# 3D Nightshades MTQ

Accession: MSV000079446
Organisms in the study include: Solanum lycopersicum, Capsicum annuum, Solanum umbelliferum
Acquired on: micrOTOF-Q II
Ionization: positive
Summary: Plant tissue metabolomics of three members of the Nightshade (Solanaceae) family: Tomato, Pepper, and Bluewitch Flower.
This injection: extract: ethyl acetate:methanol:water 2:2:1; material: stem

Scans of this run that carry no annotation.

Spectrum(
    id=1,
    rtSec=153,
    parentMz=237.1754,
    MZ=np.array([91.053, 93.069, 96.080, 124.112, 125.113, 140.107, 237.174]),
    height=np.array([116, 399, 60, 999, 49, 44, 191])
)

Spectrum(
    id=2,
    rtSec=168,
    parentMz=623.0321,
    MZ=np.array([125.991, 245.940, 267.943, 269.936, 274.934, 287.947, 289.944, 290.935, 291.942, 309.948, 331.954, 351.963, 393.972, 413.981, 415.972, 455.988, 475.989, 477.989, 540.005, 541.003, 558.015, 623.032]),
    height=np.array([93, 80, 83, 71, 57, 111, 115, 64, 55, 65, 148, 111, 169, 125, 122, 125, 196, 276, 999, 87, 296, 642])
)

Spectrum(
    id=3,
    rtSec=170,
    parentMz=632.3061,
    MZ=np.array([96.080, 124.112, 125.115, 137.095, 147.047, 324.212, 468.260, 469.259, 630.291, 632.306]),
    height=np.array([61, 731, 61, 43, 41, 31, 164, 59, 56, 999])
)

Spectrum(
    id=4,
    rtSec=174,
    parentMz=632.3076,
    MZ=np.array([95.088, 96.083, 110.095, 124.114, 125.120, 324.227, 356.139, 394.066, 450.244, 468.261, 469.266, 470.893, 522.780, 556.735, 629.307, 630.304, 632.305]),
    height=np.array([20, 42, 16, 339, 27, 23, 20, 22, 18, 186, 38, 15, 14, 15, 14, 16, 999])
)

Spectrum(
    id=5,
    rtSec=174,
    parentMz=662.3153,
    MZ=np.array([93.065, 96.080, 110.097, 124.112, 125.116, 127.039, 140.105, 145.029, 151.040, 175.078, 177.057, 189.043, 193.052, 250.187, 266.078, 301.072, 324.219, 468.258, 469.263, 494.259, 659.341, 662.322]),
    height=np.array([50, 52, 62, 797, 84, 42, 68, 48, 57, 41, 92, 43, 57, 42, 38, 70, 56, 556, 130, 45, 74, 999])
)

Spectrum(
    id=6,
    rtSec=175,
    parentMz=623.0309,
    MZ=np.array([269.939, 287.046, 287.952, 289.056, 289.946, 291.942, 311.947, 331.959, 351.965, 353.955, 357.208, 393.971, 413.980, 415.973, 455.989, 457.983, 475.992, 477.987, 540.006, 541.010, 558.021, 623.030]),
    height=np.array([81, 100, 127, 375, 204, 78, 86, 136, 92, 79, 87, 279, 130, 114, 186, 100, 220, 432, 999, 121, 307, 786])
)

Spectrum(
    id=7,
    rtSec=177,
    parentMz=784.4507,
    MZ=np.array([93.070, 96.079, 124.114, 125.117, 140.107, 142.124, 238.146, 239.153, 374.269, 424.320, 442.332, 443.332, 444.347, 445.350, 460.342, 461.347, 784.448]),
    height=np.array([44, 131, 999, 100, 62, 401, 220, 66, 64, 46, 632, 174, 304, 84, 427, 144, 315])
)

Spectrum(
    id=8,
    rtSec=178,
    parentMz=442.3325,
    MZ=np.array([91.050, 93.070, 124.112, 125.117, 140.107, 142.124, 148.128, 171.052, 209.090, 224.164, 229.076, 238.145, 239.157, 255.118, 275.212, 276.236, 278.142, 324.223, 358.154, 359.149, 440.212, 442.331]),
    height=np.array([22, 35, 105, 32, 38, 129, 12, 16, 11, 12, 11, 67, 21, 13, 17, 14, 17, 14, 16, 17, 17, 999])
)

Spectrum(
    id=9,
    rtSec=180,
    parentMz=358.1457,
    MZ=np.array([91.052, 93.068, 109.085, 110.096, 124.109, 203.052, 211.038, 220.081, 231.049, 232.054, 265.084, 274.067, 281.198, 358.146]),
    height=np.array([159, 159, 25, 67, 61, 29, 53, 17, 305, 113, 23, 20, 31, 999])
)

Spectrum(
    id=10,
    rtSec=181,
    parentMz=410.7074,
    MZ=np.array([93.069, 97.027, 109.032, 117.037, 124.111, 125.118, 127.039, 134.067, 135.076, 145.031, 146.029, 149.057, 159.037, 160.076, 177.057, 178.064, 227.091, 244.082, 286.980, 305.118, 353.141, 409.185]),
    height=np.array([68, 93, 66, 84, 869, 127, 175, 73, 57, 400, 91, 128, 55, 195, 999, 52, 96, 77, 78, 68, 73, 64])
)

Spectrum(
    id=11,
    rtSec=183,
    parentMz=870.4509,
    MZ=np.array([96.080, 124.114, 125.117, 142.124, 238.145, 239.151, 442.331, 443.334, 444.345, 460.340, 461.345, 870.449]),
    height=np.array([64, 525, 55, 190, 96, 48, 999, 235, 153, 217, 61, 69])
)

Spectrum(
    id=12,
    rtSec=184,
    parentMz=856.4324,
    MZ=np.array([93.069, 96.084, 110.095, 111.098, 121.097, 124.112, 128.110, 167.073, 224.136, 225.137, 246.068, 321.113, 325.150, 343.139, 353.139, 357.142, 428.314, 429.323, 430.333, 468.260, 469.263, 484.250]),
    height=np.array([166, 120, 273, 116, 123, 999, 105, 116, 155, 114, 112, 166, 133, 127, 319, 101, 773, 377, 112, 385, 134, 134])
)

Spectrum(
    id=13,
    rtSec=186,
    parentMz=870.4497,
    MZ=np.array([124.075, 125.078, 142.083, 238.078, 374.165, 442.201, 443.203, 444.217, 445.221, 460.202, 461.211]),
    height=np.array([691, 58, 185, 70, 48, 999, 299, 276, 76, 333, 87])
)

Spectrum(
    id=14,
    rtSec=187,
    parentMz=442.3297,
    MZ=np.array([91.027, 93.041, 96.049, 98.942, 107.052, 110.066, 120.046, 124.076, 125.080, 140.071, 142.082, 143.091, 167.021, 213.086, 219.017, 238.075, 239.079, 276.992, 306.906, 325.002, 426.027, 440.184]),
    height=np.array([57, 258, 74, 83, 90, 195, 131, 999, 140, 129, 853, 234, 94, 66, 63, 289, 157, 68, 72, 57, 90, 103])
)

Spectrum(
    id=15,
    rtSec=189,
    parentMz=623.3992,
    MZ=np.array([93.042, 96.052, 124.077, 125.081, 140.067, 142.083, 143.085, 238.076, 239.083, 424.193, 442.202, 443.204, 444.218, 445.220, 460.207, 461.209, 539.846, 621.846]),
    height=np.array([88, 126, 999, 149, 55, 894, 64, 380, 155, 45, 649, 151, 979, 258, 422, 99, 105, 583])
)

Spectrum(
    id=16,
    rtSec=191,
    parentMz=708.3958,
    MZ=np.array([93.043, 96.052, 124.077, 125.079, 223.093, 224.099, 442.202, 443.204, 444.215, 445.219, 460.206, 461.206, 664.212]),
    height=np.array([48, 149, 661, 112, 134, 79, 999, 277, 303, 69, 179, 84, 45])
)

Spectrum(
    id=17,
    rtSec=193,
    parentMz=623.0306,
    MZ=np.array([124.112, 204.973, 212.919, 245.942, 247.931, 269.942, 287.948, 289.946, 290.931, 331.956, 351.963, 373.968, 393.973, 413.982, 415.974, 455.988, 475.992, 477.990, 540.005, 541.008, 558.015, 623.031]),
    height=np.array([70, 80, 85, 75, 68, 76, 88, 148, 88, 173, 91, 78, 228, 104, 173, 225, 206, 336, 999, 123, 375, 692])
)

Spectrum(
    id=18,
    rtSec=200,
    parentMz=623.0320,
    MZ=np.array([124.113, 245.939, 247.936, 269.940, 274.934, 287.947, 289.948, 290.932, 291.941, 331.956, 333.951, 351.965, 393.970, 413.977, 415.975, 455.986, 475.990, 477.988, 540.004, 541.011, 558.015, 623.029]),
    height=np.array([83, 90, 71, 92, 58, 81, 111, 65, 71, 154, 83, 84, 219, 119, 133, 177, 186, 300, 999, 99, 302, 628])
)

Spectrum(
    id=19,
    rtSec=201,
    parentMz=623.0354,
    MZ=np.array([247.937, 248.924, 267.943, 269.938, 287.949, 289.948, 290.928, 311.952, 329.958, 331.957, 351.958, 393.971, 413.977, 415.972, 455.989, 457.987, 475.990, 477.986, 540.006, 541.004, 558.015, 623.034]),
    height=np.array([75, 75, 69, 77, 114, 145, 82, 79, 76, 160, 119, 229, 167, 116, 174, 69, 250, 404, 999, 76, 285, 684])
)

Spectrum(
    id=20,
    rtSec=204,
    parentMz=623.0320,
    MZ=np.array([245.937, 247.937, 269.942, 274.931, 287.949, 289.945, 290.934, 331.958, 333.950, 351.962, 353.959, 373.966, 393.972, 413.980, 415.971, 455.989, 475.993, 477.988, 540.006, 541.007, 558.016, 623.032]),
    height=np.array([91, 82, 73, 72, 107, 88, 94, 167, 60, 79, 69, 77, 162, 140, 131, 151, 196, 285, 999, 80, 288, 802])
)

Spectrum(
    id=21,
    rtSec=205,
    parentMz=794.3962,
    MZ=np.array([91.050, 96.077, 124.114, 125.119, 140.106, 142.123, 238.146, 239.153, 374.266, 442.331, 443.338, 444.347, 445.355, 460.339, 750.419, 794.397]),
    height=np.array([40, 42, 428, 88, 76, 212, 82, 61, 60, 999, 281, 278, 72, 67, 55, 193])
)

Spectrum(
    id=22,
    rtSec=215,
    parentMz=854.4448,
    MZ=np.array([124.112, 125.113, 358.280, 426.336, 427.339, 428.350, 444.344, 445.351]),
    height=np.array([445, 51, 73, 999, 238, 152, 185, 53])
)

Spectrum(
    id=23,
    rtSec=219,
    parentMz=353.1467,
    MZ=np.array([91.053, 108.012, 183.034, 184.045, 185.051, 261.086, 262.093, 263.095, 294.082, 353.146]),
    height=np.array([60, 19, 21, 19, 26, 48, 267, 51, 41, 999])
)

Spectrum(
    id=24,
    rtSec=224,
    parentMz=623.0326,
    MZ=np.array([245.938, 247.935, 269.936, 287.949, 289.948, 290.930, 291.942, 325.108, 331.957, 351.088, 351.965, 393.972, 413.974, 415.975, 455.987, 457.981, 475.993, 477.988, 540.006, 541.009, 558.015, 623.031]),
    height=np.array([66, 67, 84, 75, 93, 91, 78, 89, 150, 105, 108, 212, 151, 96, 171, 60, 170, 379, 999, 119, 294, 836])
)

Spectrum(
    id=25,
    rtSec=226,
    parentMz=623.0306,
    MZ=np.array([125.994, 245.942, 269.939, 274.934, 287.945, 289.945, 290.930, 291.943, 331.958, 333.950, 351.081, 351.961, 393.972, 413.981, 415.975, 455.989, 475.993, 477.989, 540.005, 541.006, 558.016, 623.030]),
    height=np.array([81, 87, 65, 73, 96, 105, 74, 65, 128, 89, 63, 124, 264, 109, 149, 143, 226, 297, 999, 97, 366, 710])
)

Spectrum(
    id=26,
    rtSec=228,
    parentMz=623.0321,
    MZ=np.array([245.942, 247.937, 269.938, 287.953, 289.945, 290.928, 331.953, 349.967, 351.964, 353.958, 373.965, 393.970, 413.977, 415.973, 455.990, 457.985, 475.992, 477.989, 540.006, 541.011, 558.017, 623.033]),
    height=np.array([84, 70, 81, 117, 92, 104, 176, 65, 100, 65, 96, 267, 106, 131, 132, 76, 215, 371, 999, 90, 249, 772])
)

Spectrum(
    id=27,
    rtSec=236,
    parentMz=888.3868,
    MZ=np.array([129.059, 189.164, 219.102, 261.034, 271.243, 279.041, 301.221, 321.049, 322.046, 389.042, 407.049, 411.252, 429.261, 430.277, 447.273, 451.105, 467.071, 468.076, 469.073, 613.122, 755.349, 869.350]),
    height=np.array([86, 102, 85, 120, 137, 148, 84, 248, 84, 177, 294, 90, 77, 92, 89, 207, 999, 157, 133, 86, 106, 73])
)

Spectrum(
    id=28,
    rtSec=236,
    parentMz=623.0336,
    MZ=np.array([125.992, 247.935, 248.921, 267.940, 287.950, 289.948, 290.930, 292.927, 331.957, 349.964, 351.960, 393.973, 413.979, 415.973, 455.985, 457.978, 475.994, 477.989, 540.005, 541.005, 558.015, 623.031]),
    height=np.array([108, 75, 58, 61, 89, 116, 74, 57, 123, 59, 93, 263, 206, 124, 167, 74, 194, 383, 999, 92, 280, 890])
)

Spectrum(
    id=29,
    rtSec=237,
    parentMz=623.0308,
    MZ=np.array([125.991, 204.978, 248.982, 269.943, 274.933, 287.953, 289.944, 290.930, 309.955, 331.957, 333.950, 351.962, 393.973, 413.979, 415.975, 455.989, 475.993, 477.988, 540.006, 541.008, 558.018, 623.033]),
    height=np.array([60, 69, 63, 89, 68, 61, 90, 79, 69, 113, 79, 67, 236, 133, 128, 234, 186, 370, 999, 100, 342, 779])
)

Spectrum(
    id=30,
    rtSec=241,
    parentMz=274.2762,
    MZ=np.array([106.081, 256.262, 274.276]),
    height=np.array([59, 204, 999])
)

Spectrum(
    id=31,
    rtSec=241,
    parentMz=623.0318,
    MZ=np.array([227.931, 245.945, 247.939, 248.972, 269.939, 287.946, 289.946, 290.928, 311.950, 331.955, 351.960, 393.970, 413.982, 415.969, 455.986, 457.988, 475.994, 477.990, 540.005, 541.011, 558.016, 623.030]),
    height=np.array([65, 63, 68, 66, 86, 73, 120, 72, 101, 170, 137, 236, 132, 96, 151, 61, 194, 374, 999, 96, 291, 887])
)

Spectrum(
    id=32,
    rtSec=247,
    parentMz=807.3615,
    MZ=np.array([111.118, 203.178, 225.086, 271.250, 272.248, 287.038, 289.058, 375.176, 417.192, 429.260, 439.196, 468.264, 469.275, 489.252, 507.263, 532.290, 537.227, 541.300, 541.795, 571.083, 579.251, 635.306]),
    height=np.array([345, 371, 419, 622, 507, 727, 999, 502, 518, 429, 466, 497, 398, 356, 345, 445, 408, 748, 784, 769, 518, 492])
)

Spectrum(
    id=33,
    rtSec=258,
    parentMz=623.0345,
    MZ=np.array([245.939, 247.934, 269.939, 289.946, 290.927, 311.951, 329.962, 331.957, 349.968, 351.960, 373.969, 393.972, 413.977, 415.974, 455.989, 475.991, 477.988, 478.987, 540.007, 541.003, 558.016, 623.031]),
    height=np.array([105, 82, 123, 199, 112, 95, 80, 211, 96, 135, 105, 272, 222, 136, 246, 204, 518, 84, 984, 102, 247, 999])
)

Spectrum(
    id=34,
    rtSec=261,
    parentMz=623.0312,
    MZ=np.array([245.939, 247.937, 267.945, 269.940, 287.950, 289.945, 290.930, 311.956, 329.965, 331.955, 351.964, 393.973, 413.980, 415.976, 455.989, 475.993, 477.992, 478.988, 540.007, 541.006, 558.019, 623.034]),
    height=np.array([63, 61, 68, 116, 65, 97, 62, 66, 61, 164, 187, 210, 130, 109, 227, 152, 317, 87, 999, 108, 299, 788])
)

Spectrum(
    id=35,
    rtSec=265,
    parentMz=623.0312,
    MZ=np.array([182.969, 227.930, 245.943, 247.932, 269.940, 274.933, 287.950, 289.947, 290.932, 309.951, 331.958, 351.964, 393.970, 413.977, 415.973, 455.990, 475.990, 477.988, 540.005, 541.012, 558.015, 623.029]),
    height=np.array([65, 67, 71, 133, 95, 110, 104, 154, 68, 83, 117, 93, 235, 134, 132, 140, 197, 215, 999, 101, 228, 733])
)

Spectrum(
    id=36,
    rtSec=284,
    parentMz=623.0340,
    MZ=np.array([243.946, 245.936, 269.946, 274.935, 287.950, 289.944, 290.929, 311.954, 331.955, 333.951, 351.960, 393.971, 413.980, 415.973, 455.990, 475.993, 477.989, 540.005, 541.008, 558.017, 559.017, 623.031]),
    height=np.array([59, 58, 77, 61, 96, 84, 96, 68, 161, 90, 111, 214, 111, 128, 152, 194, 330, 999, 107, 242, 61, 806])
)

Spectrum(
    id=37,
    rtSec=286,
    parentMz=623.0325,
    MZ=np.array([125.992, 204.977, 247.935, 269.943, 274.932, 287.949, 289.944, 290.931, 329.957, 331.956, 351.964, 393.973, 413.980, 415.971, 455.988, 475.991, 477.990, 478.988, 540.007, 541.008, 558.016, 623.031]),
    height=np.array([103, 103, 97, 162, 112, 87, 187, 92, 128, 148, 126, 184, 276, 137, 217, 267, 496, 87, 999, 214, 431, 921])
)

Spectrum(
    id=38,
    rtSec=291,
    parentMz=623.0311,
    MZ=np.array([125.995, 269.938, 274.928, 287.949, 289.945, 290.933, 309.953, 311.951, 329.962, 331.957, 333.949, 351.961, 393.973, 413.978, 415.978, 455.986, 475.993, 477.991, 540.005, 541.009, 558.017, 623.031]),
    height=np.array([80, 152, 112, 95, 123, 101, 72, 105, 93, 207, 96, 107, 242, 142, 140, 199, 179, 386, 999, 108, 301, 760])
)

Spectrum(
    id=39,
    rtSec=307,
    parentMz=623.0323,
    MZ=np.array([125.993, 245.938, 247.942, 269.944, 274.934, 287.952, 289.951, 290.930, 291.943, 331.957, 351.966, 393.971, 413.976, 415.973, 455.989, 457.983, 475.996, 477.991, 540.007, 541.007, 558.020, 623.034]),
    height=np.array([78, 100, 80, 81, 80, 87, 128, 89, 72, 158, 125, 322, 156, 127, 200, 70, 202, 449, 971, 180, 342, 999])
)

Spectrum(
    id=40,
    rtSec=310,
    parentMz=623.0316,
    MZ=np.array([125.991, 186.967, 245.938, 248.922, 269.937, 274.933, 289.946, 290.932, 311.951, 329.963, 331.956, 351.965, 393.971, 413.976, 415.974, 455.990, 475.992, 477.986, 540.006, 541.005, 558.016, 623.030]),
    height=np.array([110, 74, 116, 75, 142, 82, 104, 114, 84, 79, 129, 92, 345, 123, 163, 226, 216, 347, 976, 136, 338, 999])
)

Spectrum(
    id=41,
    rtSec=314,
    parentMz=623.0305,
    MZ=np.array([243.944, 245.938, 267.947, 269.945, 287.950, 289.947, 290.931, 291.944, 311.951, 331.958, 351.967, 393.975, 413.976, 415.973, 455.988, 457.980, 475.993, 477.992, 540.005, 541.010, 558.017, 623.032]),
    height=np.array([58, 92, 63, 71, 148, 87, 75, 62, 65, 174, 103, 256, 150, 105, 183, 76, 177, 356, 999, 141, 235, 691])
)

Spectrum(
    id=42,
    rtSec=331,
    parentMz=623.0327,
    MZ=np.array([245.940, 247.935, 267.943, 269.944, 287.948, 289.947, 290.928, 311.946, 329.960, 331.955, 333.951, 351.965, 393.969, 413.977, 415.973, 455.983, 475.994, 477.990, 540.005, 541.008, 558.014, 623.032]),
    height=np.array([61, 78, 75, 81, 64, 141, 136, 91, 89, 176, 105, 96, 179, 123, 133, 168, 222, 329, 999, 90, 324, 734])
)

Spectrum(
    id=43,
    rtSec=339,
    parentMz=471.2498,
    MZ=np.array([95.084, 105.074, 109.101, 119.084, 134.980, 172.087, 258.162, 337.277, 338.278, 339.274, 359.256, 377.267, 378.260, 439.223, 453.246, 471.247]),
    height=np.array([52, 44, 58, 47, 53, 45, 49, 667, 105, 42, 66, 113, 39, 45, 31, 999])
)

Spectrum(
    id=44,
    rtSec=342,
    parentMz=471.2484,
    MZ=np.array([134.980, 280.091, 301.136, 337.276, 338.287, 339.279, 359.242, 377.263, 378.272, 439.218, 453.237, 469.372, 471.247]),
    height=np.array([102, 40, 69, 330, 43, 37, 75, 194, 37, 129, 90, 41, 999])
)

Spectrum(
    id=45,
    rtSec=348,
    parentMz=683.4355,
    MZ=np.array([594.283, 681.473, 683.436]),
    height=np.array([33, 33, 999])
)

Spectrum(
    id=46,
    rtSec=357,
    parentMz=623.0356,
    MZ=np.array([247.932, 267.940, 274.936, 287.953, 289.945, 290.929, 309.955, 329.957, 331.956, 351.957, 353.958, 371.970, 393.972, 413.979, 415.970, 455.987, 475.995, 477.988, 540.005, 541.006, 558.017, 623.033]),
    height=np.array([75, 93, 115, 81, 206, 94, 75, 75, 175, 122, 89, 73, 243, 100, 98, 190, 209, 402, 999, 116, 345, 859])
)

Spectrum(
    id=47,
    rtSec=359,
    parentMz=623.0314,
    MZ=np.array([125.990, 269.945, 287.949, 288.945, 289.947, 290.930, 291.940, 292.924, 329.960, 331.954, 351.963, 393.972, 413.980, 415.975, 455.985, 457.985, 475.991, 477.987, 540.006, 541.009, 558.014, 623.031]),
    height=np.array([95, 68, 107, 64, 153, 87, 73, 74, 83, 204, 96, 197, 174, 118, 154, 89, 221, 350, 999, 95, 256, 731])
)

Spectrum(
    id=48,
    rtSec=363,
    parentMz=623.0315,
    MZ=np.array([125.991, 204.980, 247.932, 267.944, 269.937, 287.952, 289.945, 290.928, 331.957, 349.964, 351.962, 393.976, 395.968, 413.975, 415.975, 455.986, 457.976, 475.994, 477.988, 540.006, 558.015, 623.029]),
    height=np.array([88, 76, 103, 118, 120, 97, 130, 158, 153, 73, 149, 218, 102, 155, 115, 222, 92, 287, 424, 999, 363, 686])
)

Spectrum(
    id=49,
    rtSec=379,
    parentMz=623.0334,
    MZ=np.array([245.939, 269.946, 274.935, 289.948, 311.953, 329.961, 331.957, 352.955, 353.966, 393.972, 395.968, 413.979, 415.974, 455.988, 457.985, 475.993, 477.989, 478.989, 540.008, 541.010, 558.017, 623.033]),
    height=np.array([68, 75, 73, 102, 87, 66, 123, 63, 74, 207, 90, 151, 99, 222, 65, 165, 384, 77, 999, 130, 397, 821])
)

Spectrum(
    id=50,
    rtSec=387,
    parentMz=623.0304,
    MZ=np.array([125.991, 247.933, 269.941, 287.949, 289.948, 290.930, 291.940, 309.954, 311.949, 331.957, 351.970, 353.953, 393.973, 413.976, 415.974, 455.989, 475.994, 477.990, 540.003, 541.009, 558.015, 623.032]),
    height=np.array([74, 68, 75, 85, 214, 131, 75, 75, 64, 161, 86, 85, 242, 94, 146, 187, 230, 235, 999, 156, 254, 862])
)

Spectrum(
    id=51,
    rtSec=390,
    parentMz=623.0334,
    MZ=np.array([245.935, 269.936, 274.931, 287.952, 289.945, 290.930, 309.958, 329.963, 331.954, 351.961, 352.949, 393.970, 413.976, 415.970, 455.985, 475.996, 477.989, 540.004, 541.007, 558.015, 559.014, 623.029]),
    height=np.array([126, 119, 82, 112, 150, 107, 98, 80, 209, 118, 81, 208, 206, 150, 213, 266, 422, 999, 186, 346, 75, 947])
)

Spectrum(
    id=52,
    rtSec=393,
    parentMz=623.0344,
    MZ=np.array([125.993, 245.937, 269.937, 289.945, 311.951, 329.963, 331.957, 333.948, 351.965, 353.955, 393.973, 411.981, 413.979, 415.976, 455.984, 457.984, 475.993, 477.991, 540.007, 541.011, 558.017, 623.032]),
    height=np.array([126, 86, 175, 238, 90, 80, 314, 80, 143, 98, 327, 92, 250, 79, 181, 84, 188, 531, 999, 127, 371, 817])
)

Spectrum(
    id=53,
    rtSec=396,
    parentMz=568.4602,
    MZ=np.array([102.089, 119.088, 123.116, 125.056, 159.117, 217.100, 221.146, 311.295, 312.299, 328.326, 368.353, 369.354, 394.369, 450.427, 473.342, 565.406, 566.403, 568.460]),
    height=np.array([162, 56, 70, 65, 47, 57, 92, 459, 136, 68, 999, 382, 82, 61, 49, 62, 45, 228])
)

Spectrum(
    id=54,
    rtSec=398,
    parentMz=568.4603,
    MZ=np.array([97.065, 102.094, 119.091, 125.058, 143.089, 159.113, 171.116, 173.132, 183.113, 207.127, 258.144, 293.188, 311.296, 312.302, 328.315, 368.353, 369.357, 370.349, 394.367, 487.806, 548.375, 568.464]),
    height=np.array([47, 89, 44, 47, 55, 42, 78, 64, 54, 46, 50, 61, 303, 73, 55, 999, 302, 51, 73, 50, 43, 170])
)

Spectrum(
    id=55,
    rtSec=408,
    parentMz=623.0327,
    MZ=np.array([125.993, 274.932, 287.953, 289.948, 290.928, 291.945, 311.950, 329.960, 331.954, 351.958, 353.959, 393.974, 413.981, 415.974, 455.987, 475.995, 477.987, 538.256, 540.005, 541.004, 558.014, 623.030]),
    height=np.array([129, 111, 87, 149, 133, 106, 90, 119, 214, 176, 88, 183, 170, 143, 166, 249, 312, 85, 999, 172, 416, 843])
)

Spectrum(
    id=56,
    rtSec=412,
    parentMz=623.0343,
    MZ=np.array([125.993, 186.963, 212.918, 245.940, 269.940, 287.948, 289.947, 290.928, 329.961, 331.958, 351.962, 393.972, 413.980, 415.976, 455.989, 457.990, 475.991, 477.989, 540.004, 541.000, 558.016, 623.029]),
    height=np.array([140, 74, 85, 112, 184, 132, 154, 98, 112, 102, 127, 237, 135, 115, 214, 101, 191, 383, 999, 145, 308, 836])
)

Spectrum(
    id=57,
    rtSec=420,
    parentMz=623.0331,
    MZ=np.array([167.996, 245.939, 247.938, 267.942, 269.941, 287.949, 289.945, 290.929, 309.950, 331.959, 349.964, 351.960, 393.972, 413.977, 415.974, 455.991, 475.994, 477.986, 540.006, 541.006, 558.013, 623.031]),
    height=np.array([61, 100, 85, 83, 89, 78, 132, 105, 110, 76, 62, 76, 209, 129, 123, 189, 242, 327, 999, 105, 292, 664])
)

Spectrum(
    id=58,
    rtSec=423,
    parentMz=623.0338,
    MZ=np.array([267.946, 269.945, 331.953, 393.972, 413.978, 415.973, 455.989, 475.996, 477.988, 485.233, 515.245, 531.235, 532.241, 540.005, 549.247, 550.256, 558.019, 559.234, 560.242, 591.257, 592.260, 623.033]),
    height=np.array([109, 124, 157, 219, 190, 119, 162, 200, 303, 135, 110, 605, 262, 999, 577, 185, 206, 541, 221, 707, 289, 690])
)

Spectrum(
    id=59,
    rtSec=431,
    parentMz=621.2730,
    MZ=np.array([288.127, 332.159, 394.208, 414.228, 446.481, 447.490, 456.263, 474.494, 475.502, 476.282, 478.278, 487.512, 533.578, 534.581, 540.334, 558.359, 561.591, 562.597, 563.603, 589.604, 593.636, 594.641]),
    height=np.array([41, 57, 47, 53, 42, 49, 41, 65, 72, 46, 79, 48, 291, 111, 243, 73, 999, 372, 69, 60, 390, 154])
)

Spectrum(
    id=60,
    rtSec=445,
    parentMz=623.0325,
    MZ=np.array([290.927, 291.940, 331.951, 393.974, 413.976, 415.973, 455.990, 475.995, 477.989, 503.237, 535.264, 540.003, 541.007, 545.255, 546.260, 558.013, 563.270, 564.267, 573.249, 605.271, 606.278, 623.029]),
    height=np.array([114, 97, 172, 220, 198, 142, 183, 230, 344, 134, 139, 999, 121, 634, 282, 339, 100, 136, 245, 471, 211, 799])
)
